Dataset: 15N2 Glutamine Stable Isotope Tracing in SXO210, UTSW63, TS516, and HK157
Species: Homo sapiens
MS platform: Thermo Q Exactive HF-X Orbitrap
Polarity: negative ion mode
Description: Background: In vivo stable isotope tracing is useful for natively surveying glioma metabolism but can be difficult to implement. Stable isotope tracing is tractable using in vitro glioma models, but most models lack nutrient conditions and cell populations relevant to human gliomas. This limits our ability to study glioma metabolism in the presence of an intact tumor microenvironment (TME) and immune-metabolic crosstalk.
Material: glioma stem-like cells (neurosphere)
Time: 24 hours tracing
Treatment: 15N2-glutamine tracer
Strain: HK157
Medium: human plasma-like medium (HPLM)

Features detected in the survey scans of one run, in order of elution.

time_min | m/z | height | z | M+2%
7.71 | 130.889 | 6.3e5 | - | -
7.71 | 224.040 | 4.0e5 | - | -
7.71 | 288.120 | 3.4e5 | - | -
7.71 | 343.994 | 2.7e5 | - | -
7.71 | 112.896 | 2.5e5 | - | -
7.71 | 196.074 | 2.3e5 | - | -
7.71 | 132.886 | 2.1e5 | - | -
7.71 | 321.003 | 2.1e5 | - | -
7.71 | 146.866 | 1.6e5 | - | -
7.71 | 144.869 | 1.5e5 | - | -
7.71 | 384.829 | 1.1e5 | - | -
7.71 | 197.973 | 9.6e4 | - | -
7.71 | 223.043 | 9.5e4 | - | -
7.71 | 384.988 | 9.4e4 | - | -
7.71 | 387.003 | 7.2e4 | - | -
7.71 | 446.970 | 5.7e4 | - | -
7.71 | 368.992 | 5.6e4 | - | -
7.73 | 257.924 | 7.6e5 | - | -
7.73 | 128.892 | 5.4e5 | - | -
7.73 | 276.931 | 5.2e5 | - | -
7.73 | 259.920 | 5.1e5 | - | -
7.73 | 329.922 | 5.0e5 | - | -
7.73 | 254.938 | 4.5e5 | - | -
7.73 | 380.905 | 4.5e5 | 1 | -
7.73 | 302.927 | 3.0e5 | 1 | -
7.73 | 260.917 | 2.9e5 | - | -
7.73 | 379.908 | 2.9e5 | - | -
7.73 | 140.975 | 2.6e5 | - | -
7.73 | 199.954 | 2.5e5 | - | -
7.73 | 87.972 | 1.8e5 | - | -
7.73 | 275.935 | 1.5e5 | - | -
7.73 | 195.976 | 1.3e5 | - | -
7.73 | 355.918 | 1.1e5 | - | -
7.73 | 277.931 | 1.1e5 | - | -
7.73 | 165.837 | 1.1e5 | - | -
7.73 | 358.910 | 9.4e4 | - | -
7.73 | 288.876 | 9.3e4 | - | -
7.73 | 316.901 | 8.4e4 | - | -
7.73 | 215.067 | 7.9e4 | - | -
7.73 | 248.054 | 6.6e4 | - | -
